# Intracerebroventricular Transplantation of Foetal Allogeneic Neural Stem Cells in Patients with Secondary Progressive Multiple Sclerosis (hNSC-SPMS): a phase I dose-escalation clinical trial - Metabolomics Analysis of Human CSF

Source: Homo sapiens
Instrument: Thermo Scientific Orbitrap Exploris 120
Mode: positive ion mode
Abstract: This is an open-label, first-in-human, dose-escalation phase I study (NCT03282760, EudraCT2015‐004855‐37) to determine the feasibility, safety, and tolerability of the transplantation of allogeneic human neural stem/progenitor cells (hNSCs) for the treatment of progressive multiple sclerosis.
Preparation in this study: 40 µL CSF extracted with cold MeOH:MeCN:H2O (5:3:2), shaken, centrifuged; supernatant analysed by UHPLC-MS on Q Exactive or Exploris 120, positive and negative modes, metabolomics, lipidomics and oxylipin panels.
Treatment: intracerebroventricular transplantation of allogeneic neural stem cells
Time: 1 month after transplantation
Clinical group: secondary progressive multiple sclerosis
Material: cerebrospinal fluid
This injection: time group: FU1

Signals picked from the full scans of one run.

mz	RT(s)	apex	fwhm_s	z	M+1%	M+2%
576.106	179	7.2e4	4	-	-	-
105.043	179	6.2e4	16	-	-	-
608.877	179	2.9e5	7	-	-	-
111.020	179	1.2e5	19	-	-	-
338.342	179	1.1e5	4	1	32	-
635.149	179	1.0e5	6	1	37	-
760.823	179	4.9e4	8	-	-	-
429.089	179	3.5e5	2	1	28	20
447.099	179	2.9e5	2	1	26	19
247.167	179	2.7e5	24	-	-	-
545.403	179	2.0e5	4	1	33	-
540.448	179	1.4e5	2	1	33	-
171.149	179	7.2e4	21	-	-	-
357.049	179	6.4e4	2	-	-	-
790.248	179	5.8e4	5	1	66	-
630.193	179	4.8e4	6	-	-	-
725.123	180	2.4e5	2	1	57	54
731.131	180	1.4e5	2	1	63	46
733.225	180	1.1e5	2	-	-	-
213.142	180	7.9e4	22	-	-	-
799.118	180	6.1e4	1	-	-	-
124.087	180	3.7e5	2	-	-	-
501.376	180	3.9e5	4	1	39	4
496.421	180	1.4e5	2	1	24	-
488.109	180	1.2e5	12	-	-	-
297.290	180	1.2e5	2	-	-	-
69.045	180	1.2e5	5	-	-	-
103.956	180	1.3e5	18	-	-	-
410.280	180	4.4e4	2	-	-	-
83.060	181	2.5e5	2	-	-	-
472.902	181	2.3e5	7	-	-	-
685.187	181	1.1e5	4	1	60	-
573.147	181	6.2e4	1	-	-	-
457.350	181	8.4e5	4	1	28	4
619.099	181	3.9e5	2	1	45	29
797.183	181	2.4e5	2	1	62	50
452.395	181	1.1e5	4	1	26	-
154.990	181	7.4e4	19	-	-	-
792.228	181	5.8e4	3	1	80	48
597.117	181	4.8e4	1	-	-	-
354.895	181	4.8e4	8	-	-	-
775.157	181	1.8e5	3	1	54	48
845.113	182	2.8e5	4	1	64	-
408.368	182	1.7e5	2	1	26	-
840.158	182	1.7e5	3	1	78	68
860.164	182	5.1e4	4	-	-	-
369.298	182	6.7e5	2	1	21	-
124.087	182	4.5e5	1	-	-	-
83.060	182	3.1e5	1	-	-	-
265.253	182	2.7e5	2	1	17	-
455.335	182	1.8e5	2	1	23	-
101.071	182	1.0e5	2	-	-	-
695.097	182	9.3e4	3	1	65	-
247.242	182	8.2e4	2	-	-	-
563.551	182	5.5e4	1	-	-	-
657.112	183	8.1e5	2	1	48	29
114.074	183	5.6e5	2	1	4	-
523.098	183	5.2e5	2	1	36	24
725.099	183	4.6e5	2	1	53	36
639.101	183	1.6e5	2	1	54	27
579.106	183	1.4e5	4	1	42	31
613.148	183	1.3e5	1	-	-	-
861.074	183	1.2e5	2	1	55	54
618.154	183	1.1e5	1	1	47	26
475.004	183	7.0e4	2	1	44	-
546.114	183	6.9e4	2	-	-	-
567.061	183	6.8e4	2	1	44	-
563.075	183	6.7e4	2	-	-	-
325.271	183	6.5e4	5	-	-	-
929.061	183	5.8e4	2	1	68	45
507.066	183	5.5e4	2	-	-	-
793.087	183	5.5e4	2	-	-	-
547.114	183	4.4e4	1	-	-	-
711.128	183	3.7e5	1	1	59	41
847.111	183	1.7e5	3	1	44	23
769.115	183	8.6e4	2	1	62	52
729.123	183	5.7e4	1	1	59	41
764.160	183	1.5e5	2	1	60	51
706.172	183	1.5e5	1	-	-	-
573.147	183	9.7e4	2	1	48	-
568.192	183	4.5e4	2	-	-	-
170.096	184	8.6e4	22	-	-	-
374.303	184	6.1e4	2	-	-	-
672.221	184	9.0e4	1	1	42	25
665.120	184	5.3e4	1	-	-	-
671.128	184	4.6e4	1	-	-	-
799.162	184	4.6e5	3	1	73	57
745.154	184	2.3e5	3	1	71	49
794.207	184	2.0e5	3	1	72	59
835.124	184	1.1e5	2	1	72	57
763.181	184	5.1e4	3	1	52	-
762.181	184	6.1e4	3	-	-	-
727.143	185	7.1e4	3	1	66	50
783.167	185	3.6e5	3	1	63	48
364.342	185	7.4e4	3	-	-	-
619.099	185	6.6e5	2	1	52	31
113.071	185	4.3e5	1	-	-	-
124.087	185	4.2e5	1	-	-	-
83.060	185	2.6e5	2	-	-	-
614.143	185	2.4e5	2	1	55	37
87.092	185	1.6e5	2	-	-	-
695.097	185	1.5e5	2	1	64	47
778.212	185	9.5e4	3	1	71	49
101.071	185	8.8e4	2	-	-	-
690.141	185	5.2e4	2	1	55	52
165.113	185	4.9e4	2	-	-	-
743.175	185	4.9e4	4	1	59	43
488.873	186	1.1e5	11	-	-	-
420.885	186	1.3e5	12	-	-	-
352.898	186	1.1e5	12	-	-	-
422.882	186	4.7e4	11	-	-	-
294.939	186	6.5e5	12	-	-	-
387.133	186	2.9e5	1	1	23	17
369.122	186	8.2e4	2	-	-	-
248.170	186	4.5e4	22	-	-	-
308.295	186	1.8e5	2	1	27	-
556.860	186	7.3e4	11	-	-	-
503.122	187	1.8e5	2	-	-	-
515.102	187	1.6e5	2	1	35	34
522.205	187	1.3e5	2	1	31	28
237.080	187	9.0e4	2	-	-	-
567.116	187	8.6e4	1	1	34	-
498.166	187	8.4e4	2	-	-	-
597.117	187	7.8e4	2	1	48	-
449.114	187	5.3e4	2	-	-	-
228.196	187	8.0e5	2	1	12	-
845.113	187	6.1e5	2	1	67	54
395.363	187	3.1e5	2	1	29	-
840.158	187	2.8e5	2	1	70	52
212.201	187	2.6e5	1	1	14	-
444.306	187	1.8e5	2	1	27	-
244.191	187	1.6e5	2	-	-	-
208.170	187	1.3e5	2	-	-	-
198.185	187	1.1e5	1	-	-	-
173.132	187	9.4e4	1	-	-	-
661.450	187	8.0e4	2	-	-	-
209.177	187	6.1e4	1	-	-	-
868.189	187	4.9e4	2	-	-	-
399.395	187	2.7e5	2	1	24	-
209.154	187	2.1e5	1	-	-	-
121.966	187	2.0e5	10	-	-	-
729.649	187	1.4e5	1	1	47	-
191.143	187	1.1e5	1	-	-	-
250.178	187	9.0e4	2	-	-	-
580.281	187	7.5e4	2	-	-	-
392.293	187	7.1e4	2	1	35	-
476.296	187	7.0e4	1	-	-	-
431.384	187	6.6e4	2	-	-	-
648.269	187	6.0e4	2	-	-	-
414.327	187	5.6e4	1	-	-	-
319.300	187	4.7e4	1	-	-	-
869.190	187	4.7e4	2	1	85	-
266.173	187	4.6e4	2	-	-	-
447.100	187	4.6e5	2	1	33	20
429.089	187	3.1e5	2	1	29	17
469.081	187	1.8e5	2	1	26	19
182.985	187	1.1e5	22	-	-	-
431.917	187	9.5e4	12	1	45	-
537.069	187	6.6e4	2	-	-	-
692.835	187	5.5e4	11	-	-	-
523.322	188	6.0e4	2	-	-	-
857.184	188	4.6e4	5	-	-	-
85.076	188	6.7e5	1	-	-	-
113.071	188	5.2e5	1	-	-	-
99.055	188	4.8e5	1	-	-	-
124.087	188	4.2e5	1	-	-	-
83.060	188	3.7e5	1	-	-	-
87.092	188	1.6e5	1	-	-	-
617.424	188	1.5e5	2	1	35	-
123.079	188	1.5e5	1	-	-	-
128.118	188	1.4e5	1	-	-	-
140.082	188	1.3e5	1	-	-	-
126.103	188	1.2e5	1	-	-	-
101.071	188	1.1e5	1	-	-	-
110.071	188	1.1e5	1	-	-	-
163.098	188	1.1e5	3	-	-	-
97.076	188	9.2e4	2	-	-	-
111.092	188	8.2e4	1	-	-	-
112.087	188	6.8e4	1	-	-	-
404.350	188	6.4e4	2	-	-	-
612.469	188	6.4e4	1	1	44	-
107.061	188	6.0e4	1	-	-	-
122.071	188	5.8e4	1	-	-	-
136.087	188	5.6e4	2	-	-	-
125.071	188	5.4e4	4	-	-	-
153.113	188	5.3e4	2	-	-	-
101.035	188	5.1e4	1	-	-	-
179.093	188	4.9e4	2	-	-	-
369.298	188	2.0e5	2	-	-	-
575.106	188	5.2e4	10	1	50	-
710.168	188	7.0e4	11	-	-	-
859.164	189	2.0e5	2	1	65	55
703.455	189	5.6e4	4	-	-	-
573.398	189	3.8e5	2	1	32	6
709.149	189	3.0e5	2	1	58	38
552.197	189	1.5e5	3	1	41	-
568.442	189	9.8e4	2	1	31	-
557.153	189	9.0e4	2	1	30	-
723.165	189	5.8e4	1	1	57	46
587.413	189	4.7e4	2	-	-	-
675.424	190	1.5e5	2	1	52	11
627.119	190	9.0e4	5	-	-	-
670.468	190	5.5e4	3	1	43	-
905.080	190	4.7e4	1	-	-	-
906.080	190	4.6e4	2	1	75	-
529.371	190	7.0e5	2	1	30	6
521.204	190	6.2e5	2	1	40	16
524.416	190	1.2e5	2	1	32	-
480.390	190	9.4e4	1	1	22	-
402.334	190	8.3e4	2	1	20	-
543.387	190	7.2e4	2	1	28	-
763.084	190	7.0e4	2	1	65	51
616.140	190	1.1e5	2	-	-	-
597.117	190	1.0e5	2	-	-	-
598.117	190	6.3e4	1	1	53	-
408.309	191	7.3e5	2	1	24	4
228.196	191	4.8e5	2	1	15	-
226.180	191	3.4e5	2	1	12	-
244.191	191	3.1e5	2	1	16	-
540.890	191	2.9e5	11	-	-	-
499.361	191	1.4e5	1	1	25	-
209.154	191	7.9e4	2	-	-	-
250.178	191	7.3e4	2	-	-	-
776.233	191	6.9e4	4	1	69	51
208.170	191	5.5e4	2	-	-	-
198.185	191	4.7e4	1	-	-	-
781.188	191	1.9e5	5	1	71	49
436.363	191	1.2e5	1	1	17	-
566.889	191	4.6e5	11	-	-	-
455.334	191	2.7e5	1	1	25	-
906.826	191	7.4e4	6	-	-	-
397.293	191	2.6e5	2	1	25	-
571.168	191	2.6e5	1	1	42	26
472.902	191	2.3e5	11	-	-	-
363.930	191	7.8e4	11	-	-	-
676.865	191	7.2e4	6	-	-	-
702.864	192	2.7e5	11	-	-	-
608.877	192	2.6e5	12	-	-	-
634.876	192	2.5e5	11	-	-	-
649.146	192	6.3e4	2	1	55	28
411.308	192	9.9e4	2	1	26	-
917.153	192	8.8e4	5	-	-	-
499.905	192	6.9e4	11	-	-	-
838.839	192	1.4e5	6	-	-	-
912.198	192	1.1e5	4	1	87	72
918.153	192	8.4e4	5	1	75	36
624.848	193	4.8e4	11	-	-	-
498.901	193	7.6e5	11	-	-	-
635.072	193	1.5e5	2	1	50	36
597.117	193	6.2e4	3	-	-	-
334.311	193	3.0e5	2	1	23	-
770.851	193	1.7e5	11	1	16	-
474.940	193	4.7e4	11	-	-	-
642.176	194	1.1e5	2	1	54	29
744.852	194	9.6e4	6	-	-	-
663.140	194	9.0e4	2	1	48	52
354.337	194	7.8e4	2	1	27	-
841.158	194	5.6e4	2	1	72	-
124.087	194	2.9e5	1	-	-	-
99.055	194	2.0e5	1	-	-	-
83.060	194	1.8e5	1	-	-	-
87.092	194	1.3e5	1	-	-	-
845.113	194	7.5e4	2	-	-	-
846.114	194	6.7e4	2	1	73	40
101.071	194	6.4e4	1	-	-	-
840.158	194	4.6e4	2	-	-	-
521.204	194	1.6e5	1	1	36	13
579.106	194	7.3e4	3	1	45	-
645.208	194	4.7e5	3	-	-	-
859.165	194	1.7e5	3	1	70	56
799.163	194	1.3e5	3	1	65	53
709.148	194	8.5e4	2	1	58	40
650.164	195	6.4e5	4	-	-	-
935.163	195	5.9e4	2	1	78	72
248.148	195	5.4e4	2	-	-	-
140.068	195	1.5e5	2	-	-	-
652.161	195	7.5e4	4	1	22	-
341.305	195	7.7e5	2	1	23	-
657.113	195	1.7e5	2	1	51	36
479.371	195	1.1e5	2	1	38	-
381.298	195	5.0e4	2	-	-	-
567.061	195	4.8e4	2	1	38	-
630.175	195	4.8e5	1	1	54	31
703.117	195	3.2e5	2	1	58	37
639.101	195	1.7e5	2	1	49	34
725.099	195	1.1e5	2	1	51	39
853.054	195	5.1e4	2	1	46	34
763.084	196	4.0e5	2	1	58	50
646.206	196	1.5e5	4	-	-	-
785.066	196	1.3e5	2	1	51	38
717.079	196	1.0e5	2	1	55	37
778.212	196	9.9e4	2	1	63	44
655.104	196	9.9e4	2	1	59	-
783.167	196	3.7e5	2	1	72	54
651.161	196	2.1e5	4	-	-	-
715.154	196	6.3e4	3	1	49	34
718.173	196	4.5e4	1	1	47	-
334.311	196	1.9e5	2	1	28	-
664.286	197	3.3e5	2	1	53	31
663.140	197	7.3e4	1	1	63	60
931.205	197	5.5e4	2	-	-	-
775.157	197	6.5e4	1	-	-	-
556.860	197	5.9e4	1	-	-	-
521.204	197	4.9e4	1	-	-	-
845.114	197	1.2e5	1	1	63	-
112.018	197	7.7e4	2	-	-	-
88.112	197	7.7e4	12	-	-	-
744.852	197	6.5e4	2	-	-	-
299.062	198	4.4e5	3	-	-	-
619.127	198	3.3e5	2	-	-	-
149.045	198	3.2e5	2	-	-	-
622.097	198	2.6e5	3	-	-	-
167.055	198	2.6e5	2	-	-	-
322.078	198	2.5e5	3	-	-	-
281.052	198	2.2e5	2	-	-	-
242.074	198	2.2e5	3	-	-	-
190.071	198	2.1e5	2	-	-	-
73.047	198	1.2e5	3	-	-	-
177.040	198	1.0e5	1	-	-	-
80.037	198	3.0e5	5	-	-	-
225.043	198	2.4e5	2	-	-	-
249.058	198	1.5e5	3	-	-	-
357.067	199	5.3e5	2	-	-	-
429.089	199	3.3e5	3	-	-	-
838.839	199	2.3e5	12	-	-	-
158.413	199	1.9e5	2	-	-	-
79.029	199	1.3e5	3	-	-	-
356.069	199	7.3e5	3	-	-	-
617.120	199	6.7e5	3	-	-	-
618.128	199	6.3e5	3	-	-	-
654.211	199	5.4e5	2	1	54	-
374.098	199	4.4e5	2	-	-	-
448.117	199	3.7e5	2	-	-	-
308.026	199	3.5e5	2	-	-	-
595.138	199	3.1e5	4	1	60	36
615.165	199	2.6e5	2	-	-	-
691.110	199	2.6e5	2	-	-	-
373.081	199	2.4e5	2	-	-	-
207.032	199	1.7e5	3	-	-	-
359.029	199	1.4e5	2	-	-	-
243.071	199	1.0e5	3	-	-	-
264.090	199	5.0e5	2	-	-	-
375.095	199	3.0e5	2	-	-	-
769.125	200	6.2e5	3	1	56	-
620.125	200	2.3e5	2	-	-	-
130.159	200	1.5e5	26	-	-	-
447.100	200	1.7e5	2	-	-	-
114.074	200	3.3e5	2	-	-	-
102.128	200	2.4e5	26	-	-	-
147.984	200	1.0e5	2	-	-	-
158.096	200	8.7e4	2	-	-	-
141.102	200	6.3e4	2	-	-	-
80.050	201	5.4e5	3	-	-	-
554.176	201	4.5e5	18	1	50	28
775.157	201	2.5e5	1	1	61	46
912.198	201	1.5e5	2	1	90	-
669.175	201	9.5e4	2	-	-	-
855.207	201	8.3e4	2	-	-	-
743.175	201	7.6e4	1	-	-	-
915.198	201	5.7e4	1	-	-	-
702.214	201	5.7e5	2	1	53	34
667.177	201	2.3e5	3	-	-	-
145.985	201	1.3e5	2	-	-	-
100.112	201	5.3e4	1	-	-	-
688.162	201	5.1e4	1	-	-	-
780.191	201	6.8e5	2	1	74	50
693.118	201	1.6e5	2	-	-	-
798.381	201	1.1e5	4	-	-	-
808.223	201	1.0e5	1	-	-	-
745.154	201	8.8e4	2	1	59	64
103.955	201	7.9e4	2	-	-	-
853.133	201	7.3e4	1	-	-	-
213.142	201	6.4e4	2	-	-	-
480.157	201	6.4e4	21	-	-	-
184.986	201	5.4e4	1	-	-	-
427.221	201	4.7e4	22	-	-	-
694.118	201	1.2e5	2	1	54	-
919.154	202	8.0e4	4	-	-	-
797.379	202	1.6e5	4	-	-	-
871.398	202	9.4e4	4	1	72	37
488.109	202	5.5e4	18	-	-	-
799.379	202	5.0e4	4	1	48	-
386.275	202	9.3e4	2	-	-	-
267.268	202	4.5e4	3	-	-	-
99.055	203	7.4e5	1	-	-	-
341.305	203	6.3e5	2	1	22	-
124.087	203	6.3e5	1	-	-	-
113.071	203	4.8e5	1	-	-	-
83.060	203	4.6e5	1	-	-	-
123.079	203	3.3e5	1	-	-	-
163.098	203	2.1e5	1	-	-	-
140.082	203	1.5e5	3	-	-	-
122.071	203	1.1e5	1	-	-	-
107.061	203	7.9e4	1	-	-	-
95.061	203	7.4e4	3	-	-	-
98.071	203	6.8e4	1	-	-	-
96.068	203	6.7e4	2	-	-	-
149.082	203	6.3e4	1	-	-	-
161.082	203	6.2e4	2	-	-	-
82.053	203	5.2e4	3	-	-	-
